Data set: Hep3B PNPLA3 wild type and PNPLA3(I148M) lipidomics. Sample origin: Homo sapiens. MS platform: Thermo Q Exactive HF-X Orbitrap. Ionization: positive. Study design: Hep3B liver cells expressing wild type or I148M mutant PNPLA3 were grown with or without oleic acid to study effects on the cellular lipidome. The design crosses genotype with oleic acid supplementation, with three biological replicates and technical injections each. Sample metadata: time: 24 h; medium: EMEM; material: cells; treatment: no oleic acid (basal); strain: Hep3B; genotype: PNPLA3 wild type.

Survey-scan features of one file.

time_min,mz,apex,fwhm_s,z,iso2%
0.88,217.1046,1.0e7,8,1,1
0.94,273.1671,1.6e7,7,1,1
1.10,460.2689,6.2e7,10,1,5
1.12,415.2112,6.1e7,10,-,-
1.12,432.2378,3.3e7,10,1,5
1.12,459.2486,1.8e7,9,1,5
1.16,416.2145,1.6e7,10,1,-
1.16,437.1931,8.0e6,9,-,-
1.18,337.1044,8.1e6,9,1,3
1.25,244.2060,2.4e7,4,1,1
1.39,393.3291,1.9e7,6,2,-
1.40,304.2998,9.9e6,11,1,3
1.45,365.1359,1.1e7,10,1,3
1.88,494.3240,8.1e6,11,1,5
2.00,282.2790,1.2e7,7,1,2
2.00,300.2896,1.2e7,7,1,2
2.56,496.3394,2.5e8,10,1,5
2.57,518.3216,1.5e7,8,1,6
2.60,454.2925,3.1e7,7,1,4
2.68,464.3580,9.5e6,15,1,5
2.69,529.3991,1.6e8,11,1,6
2.71,528.3930,1.1e7,10,-,-
2.71,551.3809,9.2e6,10,1,-
2.72,522.3554,4.0e7,12,1,6
2.74,487.3521,1.7e7,7,1,4
2.77,480.3083,1.3e7,8,1,5
3.17,510.3557,8.2e6,11,1,5
3.96,524.3708,2.2e8,13,1,6
3.98,546.3526,1.6e7,10,1,6
4.01,482.3239,3.6e7,7,1,4
5.44,701.6190,2.2e7,72,1,-
5.70,413.2658,5.3e7,13,1,4
5.70,803.5427,3.7e7,13,1,16
5.70,454.2924,1.5e7,13,1,5
5.72,391.2839,7.9e7,12,1,4
5.72,429.2399,2.1e7,13,1,5
6.22,681.6504,1.0e7,23,1,11
6.48,745.6564,8.2e6,82,1,-
6.48,723.6008,7.6e6,63,1,14
7.10,701.6189,3.0e7,78,1,-
7.10,681.6503,1.1e7,76,-,-
7.45,884.5436,2.4e7,6,1,17
7.45,385.2735,1.4e7,6,1,4
8.50,752.5222,4.6e7,13,1,-
8.71,812.5430,1.1e7,7,1,14
8.74,778.5377,6.3e7,20,1,-
8.74,736.4906,2.7e7,6,1,12
8.85,339.2891,3.1e7,12,1,3
8.88,838.5588,7.2e7,11,1,15
8.88,385.2733,2.7e7,13,1,4
8.88,821.5321,1.9e7,11,1,14
8.88,843.5138,8.3e6,12,1,16
8.91,675.5433,7.6e7,11,1,10
9.15,678.5065,2.5e8,14,1,10
9.17,701.5590,1.5e8,11,1,11
9.17,700.4885,1.8e7,12,1,-
9.17,723.5408,1.1e7,10,1,10
9.20,736.4907,2.2e7,7,1,13
9.26,766.5375,1.6e7,13,1,13
9.26,854.5687,8.6e6,12,1,18
9.29,804.5532,4.6e7,18,1,-
9.35,704.5221,3.5e8,21,1,11
9.35,726.5040,2.4e7,20,1,-
9.36,762.5062,4.5e7,7,1,14
9.36,900.5591,1.5e7,6,1,18
9.36,623.5028,1.2e7,6,1,10
9.41,792.5534,1.2e7,14,1,18
9.44,776.5193,8.4e6,13,1,-
9.45,754.5377,1.3e8,13,1,12
9.54,808.5117,4.6e7,7,1,15
9.57,712.4907,2.3e7,7,1,11
9.60,752.5195,1.8e7,19,1,-
9.60,830.5689,1.3e7,15,1,-
9.62,688.4909,1.7e7,7,1,12
9.65,834.5272,1.6e7,11,1,21
9.66,730.5377,2.9e8,26,1,12
9.71,876.5590,7.0e7,6,1,15
9.71,599.5030,6.2e7,6,1,10
9.71,859.5325,2.2e7,6,1,16
9.71,728.5221,8.2e6,21,1,-
9.74,738.5061,1.1e8,7,1,12
9.75,689.5588,1.4e8,11,1,10
9.77,625.5186,5.2e7,9,1,12
9.77,885.5481,2.2e7,9,1,18
9.78,902.5746,6.8e7,9,1,17
9.78,856.5845,1.2e7,15,1,17
9.89,792.5531,1.3e7,12,1,-
9.89,778.5347,9.1e6,13,-,-
9.90,734.4963,2.9e7,12,1,10
9.91,784.5118,6.3e7,8,1,13
9.91,549.4874,1.4e7,10,1,7
9.96,714.5061,2.7e7,7,1,14
9.99,692.5222,7.9e7,11,1,9
10.00,810.5272,3.0e7,9,1,14
10.00,750.5071,9.0e6,7,1,-
10.00,818.5687,7.6e6,11,1,15
10.04,802.5349,3.9e7,12,1,-
10.06,1560.0996,1.7e7,8,1,52
10.08,780.5533,1.3e9,13,1,14
10.09,760.5129,1.7e7,9,1,12
10.11,1024.6775,1.9e7,8,1,21
10.14,776.5212,1.0e7,8,1,-
10.15,806.5687,2.6e8,15,1,16
10.15,718.5377,1.1e8,27,1,-
10.20,1518.0523,9.9e6,8,1,58
10.21,738.5063,3.6e8,7,1,12
10.21,1476.0051,1.0e7,5,1,51
10.23,597.4873,2.1e7,8,1,-
10.26,766.5600,1.4e7,13,-,-
10.27,768.5537,3.4e7,15,1,-
10.27,720.5442,1.3e7,27,-,-
10.27,749.5322,8.0e6,11,-,-
10.29,756.5535,1.6e8,25,1,-
10.29,313.2733,1.6e7,13,1,-
10.30,601.5185,1.1e7,6,1,-
10.32,878.5743,9.6e6,6,1,17
10.33,764.5220,3.3e8,9,1,12
10.33,758.5607,1.9e7,23,-,-
10.33,623.5028,1.4e7,10,1,-
10.33,1528.0374,8.7e6,6,1,48
10.38,902.5746,1.3e7,7,1,-
10.38,625.5185,1.0e7,7,1,-
10.38,904.5892,8.2e6,10,1,15
10.40,685.6238,4.1e7,16,1,13
10.40,726.5064,8.7e6,8,1,-
10.42,339.2891,9.9e7,14,1,3
10.42,792.5747,7.2e7,13,1,55
10.42,775.5480,2.8e7,13,1,13
10.42,714.5064,1.2e7,8,1,12
10.42,667.6130,8.7e6,15,1,12
10.45,665.6552,1.1e7,13,1,-
10.46,744.5534,8.3e7,27,1,13
10.52,752.5218,2.8e7,8,1,-
10.52,786.5278,2.2e7,12,1,15
10.55,725.5564,3.8e7,13,1,-
10.58,703.5745,1.3e9,11,1,11
10.58,1406.1420,1.5e7,8,1,40
10.61,570.5470,4.4e7,7,1,8
10.61,810.5277,1.4e7,10,1,-
10.61,703.6470,1.0e7,11,1,-
10.61,703.6318,9.0e6,11,-,-
10.61,703.5019,8.5e6,11,1,-
10.63,759.5879,3.3e7,7,1,13
10.63,742.5613,7.6e6,7,1,-
10.64,770.5690,3.0e7,11,1,16
10.64,1509.1366,9.2e6,6,1,50
10.64,812.5428,8.0e6,9,1,-
10.66,685.6240,2.2e7,12,1,13
10.67,806.5690,9.7e8,9,1,15
10.69,828.5507,3.8e7,7,1,15
10.69,1612.1305,1.5e7,5,1,50
10.72,1512.0993,2.3e7,8,1,50
10.75,369.3513,1.6e7,10,1,-
10.76,832.5845,1.5e8,11,1,16
10.76,738.6464,1.2e8,9,1,13
10.76,1412.0681,3.9e7,8,1,41
10.78,706.5378,1.5e9,11,1,11
10.78,728.5197,7.2e7,8,1,-
10.80,1538.1156,8.1e6,11,1,-
10.83,754.5357,2.3e7,17,1,-
10.85,1438.0837,3.0e7,9,1,37
10.85,623.5028,2.7e7,6,1,18
10.85,1470.0524,2.2e7,7,1,45
10.85,1528.0364,1.9e7,5,1,58
10.86,764.5220,6.6e8,6,1,13
10.86,700.5723,2.5e7,5,1,12
10.86,1554.0531,9.3e6,6,1,56
10.86,682.5607,8.7e6,5,1,-
10.88,729.5901,4.8e7,8,1,13
10.88,1496.0683,3.7e7,6,1,46
10.89,732.6145,1.7e7,20,-,-
10.92,1464.0994,8.2e7,10,1,44
10.94,732.5533,2.9e9,18,1,12
10.94,790.5375,2.3e8,10,1,15
10.94,1522.0838,2.7e7,8,1,45
10.99,928.5910,1.9e7,6,1,18
10.99,651.5350,1.3e7,6,1,-
11.02,1490.1148,2.4e7,16,1,40
11.04,1514.1151,4.5e7,12,1,54
11.05,782.5689,1.5e9,11,1,14
11.05,577.5192,1.0e7,12,1,-
11.07,1564.1308,1.8e7,9,1,54
11.08,854.5754,7.9e6,13,1,-
11.10,1540.1311,1.9e7,14,1,-
11.11,804.5502,8.5e6,12,1,-
11.11,1422.0517,8.4e6,8,1,49
11.13,690.5065,1.4e8,8,1,10
11.13,549.4873,1.5e7,7,1,11
11.13,603.5342,1.1e7,10,1,-
11.14,880.5895,8.4e6,12,1,16
11.17,808.5845,3.3e8,14,1,15
11.18,836.5432,1.2e8,8,1,16
11.18,1522.0848,9.5e6,10,1,-
11.21,716.5222,1.1e8,10,1,11
11.21,575.5030,9.6e6,10,1,-
11.21,1576.0559,8.0e6,7,1,61
11.23,705.5902,4.7e7,11,1,12
11.23,1472.0682,2.1e7,10,1,47
11.24,740.5221,8.4e8,7,1,12
11.24,1480.0374,3.7e7,5,1,48
11.24,1456.0368,7.9e6,7,1,51
11.26,599.5031,4.4e7,7,1,10
11.27,1506.0528,2.8e7,5,1,45
11.27,1498.0845,2.3e7,8,1,50
11.31,762.5279,3.0e7,27,1,-
11.31,626.5219,1.5e7,10,-,-
11.34,758.5693,1.3e9,18,1,13
11.34,766.5374,6.0e8,11,1,13
11.34,904.5905,2.1e8,6,1,17
11.34,627.5344,1.7e8,7,1,13
11.34,887.5639,7.0e7,6,1,17
11.34,1524.0999,2.0e7,11,1,51
11.34,1653.0963,2.0e7,6,1,51
11.36,625.5188,2.8e7,10,-,-
11.37,1532.0688,1.7e7,9,1,45
11.37,578.5223,1.6e7,11,-,-
11.40,1517.1361,1.7e7,15,1,23
11.40,1542.1465,9.6e6,14,1,-
11.41,577.5188,4.0e7,11,-,-
11.41,930.6061,8.8e6,6,1,19
11.43,792.5522,3.9e7,10,1,15
11.43,653.5495,7.6e6,5,1,-
11.47,780.5512,1.9e7,21,-,-
11.49,716.5223,2.1e8,8,1,11
11.49,663.4534,1.8e7,12,1,13
11.49,575.5030,1.5e7,8,1,-
11.49,680.4796,9.1e6,10,1,14
11.50,1474.0840,8.8e6,7,1,50
11.53,781.5551,9.0e6,20,-,-
11.53,603.5342,8.4e6,12,-,-
11.56,717.5886,2.2e7,14,1,14
11.56,770.5692,1.7e7,13,1,-
11.57,812.5431,1.9e8,9,1,14
11.59,742.5378,2.4e8,9,1,12
11.59,601.5187,1.4e7,9,1,-
11.60,820.5846,8.9e6,10,1,-
11.62,748.5273,1.2e7,7,1,-
11.63,796.5845,1.8e7,12,1,-
11.66,838.5586,5.5e7,9,1,14
11.68,720.5536,1.8e8,11,1,10
11.71,775.5947,1.7e7,16,1,11
11.71,778.5376,1.4e7,8,1,-
11.73,753.6132,7.7e8,13,1,12
11.73,754.5369,1.6e7,12,1,-
11.75,752.6070,4.9e7,12,-,-
11.75,834.6003,3.2e7,15,1,16
11.76,1537.1924,7.7e6,9,1,47
11.78,784.5848,6.1e8,17,1,13
11.78,788.5436,2.0e7,10,1,13
11.84,746.5694,5.9e8,18,1,12
11.84,808.5846,1.5e8,16,1,-
11.85,711.5662,1.9e7,8,1,8
11.89,810.5996,1.5e8,23,1,14
11.89,792.5524,2.2e7,14,1,-
11.91,742.5379,7.7e7,10,1,13
11.94,766.5378,2.9e8,8,1,-
11.94,704.5220,2.6e7,10,1,-
11.94,625.5186,1.2e7,9,1,-
11.94,889.5789,7.7e6,7,1,14
11.95,772.5847,1.6e8,32,1,14
11.95,906.6060,2.4e7,6,1,18
11.95,629.5500,2.1e7,7,1,11
11.99,768.5512,1.0e8,11,1,11
12.04,730.5378,3.9e7,10,1,-
12.05,796.5844,3.3e7,16,1,-
12.05,822.6001,1.1e7,22,1,-
12.10,520.5086,5.5e7,7,1,8
12.10,538.5190,4.8e7,7,1,8
12.10,780.5526,2.6e7,12,1,-
12.11,754.5376,8.8e7,8,1,-
12.11,560.5010,1.7e7,8,1,7
12.14,750.5433,1.1e7,9,1,11
12.20,814.5588,5.8e7,9,1,14
12.20,701.6187,1.4e7,30,1,15
12.20,838.5587,1.2e7,11,1,19
12.30,798.6002,3.1e7,16,1,15
12.36,794.6058,1.1e7,10,1,-
12.38,768.5901,8.0e6,11,-,-
12.39,860.6161,2.1e7,7,1,-
12.40,731.6061,2.2e8,7,1,11
12.40,834.6003,1.4e8,6,1,-
12.40,756.5516,2.2e7,7,1,-
12.42,836.6146,8.6e7,8,1,13
12.42,742.5378,2.7e7,7,1,17
12.45,734.5692,1.4e9,7,1,12
12.45,1468.1302,2.1e7,5,1,40
12.46,862.6300,1.0e7,12,1,-
12.48,1494.1466,5.2e7,8,1,39
12.48,906.6058,1.2e7,7,1,19
12.48,629.5495,9.9e6,7,1,-
12.51,818.5687,9.6e6,8,1,-
12.54,760.5849,3.3e9,17,1,13
12.54,1520.1627,1.1e8,14,1,49
12.55,792.5531,1.4e8,9,1,15
12.58,1552.1306,1.9e7,8,1,54
12.61,754.4862,1.4e7,12,-,-
12.61,766.7571,1.4e7,10,-,-
12.62,1546.1783,3.3e7,17,1,49
12.64,760.6480,1.7e7,18,1,-
12.64,692.5223,8.2e6,7,1,-
12.67,786.6004,7.4e8,23,1,14
12.67,840.5750,9.6e6,9,1,17
12.70,820.5848,7.7e6,9,1,22
12.72,789.6098,2.1e7,21,-,-
12.72,1478.1154,2.0e7,11,1,43
12.75,718.5379,2.9e8,10,1,11
12.77,577.5188,2.4e7,10,1,-
12.77,757.6217,2.0e7,15,1,16
12.78,983.8745,3.0e7,6,1,25
12.78,1504.1314,1.9e7,12,1,43
12.78,1462.0841,8.1e6,10,1,48
12.80,808.5821,9.0e6,18,-,-
12.81,836.6159,3.5e7,28,-,-
12.83,744.5537,3.0e8,10,1,13
12.83,603.5344,1.9e7,10,1,-
12.89,810.6002,2.7e8,17,1,-
12.89,837.6190,1.9e7,27,-,-
12.90,1512.0997,1.0e7,7,1,52
12.90,1554.1474,9.4e6,15,1,50
12.93,1528.1315,1.8e7,11,1,48
12.94,768.6181,8.2e6,8,1,-
12.97,768.5534,1.4e9,9,1,13
12.97,1536.1001,9.9e7,7,1,47
12.97,627.5343,7.7e7,9,1,11
13.05,605.5501,1.0e7,12,1,12
13.06,794.5678,8.8e7,7,1,16
13.06,790.5616,2.2e7,15,1,15
13.09,748.5852,6.1e7,18,1,12
13.09,733.6211,1.0e7,14,1,14
13.10,783.5712,9.9e6,29,-,-
13.21,744.5539,2.3e8,8,1,13
13.21,603.5344,1.3e7,9,1,-
13.21,766.5357,7.9e6,10,1,-
13.26,782.5675,2.1e7,29,-,-
13.28,808.5825,2.4e7,21,1,-
13.28,758.2219,1.0e7,8,1,53
13.31,631.5658,1.2e7,6,1,13
13.31,908.6219,1.1e7,7,1,19
13.37,756.5534,1.2e7,9,1,-
13.37,776.5592,8.0e6,8,1,20
13.41,563.4645,1.3e7,6,1,7
13.47,745.6215,1.0e7,16,1,15
13.47,590.4835,8.1e6,11,-,-
13.52,639.4957,1.1e7,8,1,10
13.53,589.4801,2.1e7,11,-,-
13.53,584.5247,1.8e7,10,1,8
13.53,634.5403,1.4e7,7,1,11
13.53,313.2735,9.7e6,7,1,-
13.56,758.5694,1.8e7,13,1,-
13.56,660.5560,1.3e7,9,1,10
13.56,311.2578,1.2e7,7,1,3
13.56,339.2892,9.8e6,8,1,-
13.56,575.5031,7.8e6,6,1,-
13.58,610.5404,2.8e7,6,1,10
13.58,615.4958,2.5e7,8,1,-
13.58,794.5690,2.3e7,8,1,-
13.58,631.4697,7.8e6,8,1,14
13.58,1181.9866,7.7e6,10,1,31
13.61,800.6161,6.5e7,18,1,14
13.62,774.6007,1.6e8,23,1,13
13.62,770.5694,1.0e8,8,1,14
13.62,732.5536,3.7e7,13,1,-
13.62,838.6314,2.4e7,21,1,16
13.62,796.5828,1.5e7,17,-,-
13.64,744.5903,7.7e6,20,1,-
13.67,812.6161,1.1e8,20,1,15
13.67,834.5981,7.9e6,16,-,-
13.77,752.5589,1.2e7,7,1,12
13.83,588.5324,1.0e7,7,1,8
13.85,548.5401,1.5e7,7,1,-
13.85,566.5506,1.4e7,6,1,10
13.87,615.4958,1.4e7,7,1,10
13.87,610.5406,8.5e6,7,1,10
13.89,636.5560,9.6e6,8,1,11
13.91,641.5114,1.2e7,8,1,10
14.00,747.6087,8.4e6,27,-,-
14.06,796.5849,3.3e7,7,1,14
14.06,746.6053,1.7e7,28,-,-
14.13,770.5696,8.0e7,7,1,-
14.22,785.6530,4.9e7,13,1,14
14.23,610.5397,1.1e7,6,1,9
14.28,759.6372,9.6e7,19,1,12
14.28,822.5998,2.7e7,7,1,16
14.28,864.6471,8.6e6,27,1,-
14.31,720.5537,1.2e7,8,1,13
14.32,784.5834,1.2e7,23,1,-
14.32,836.6139,8.7e6,29,1,-
14.34,772.5847,4.6e7,10,1,-
14.36,762.6003,2.1e8,18,1,13
14.36,814.6315,1.7e8,19,1,15
14.38,811.6681,1.2e8,14,1,16
14.42,746.5692,2.5e8,9,1,12
14.44,605.5500,1.8e7,9,1,12
14.44,768.5514,9.1e6,11,1,-
14.47,788.6160,6.5e8,24,1,14
14.48,822.5995,2.2e7,8,1,16
14.50,832.2401,1.5e7,12,1,69
14.53,788.6518,8.4e6,9,-,-
14.54,810.5979,4.0e7,28,1,-
14.54,788.6816,8.3e6,5,1,-
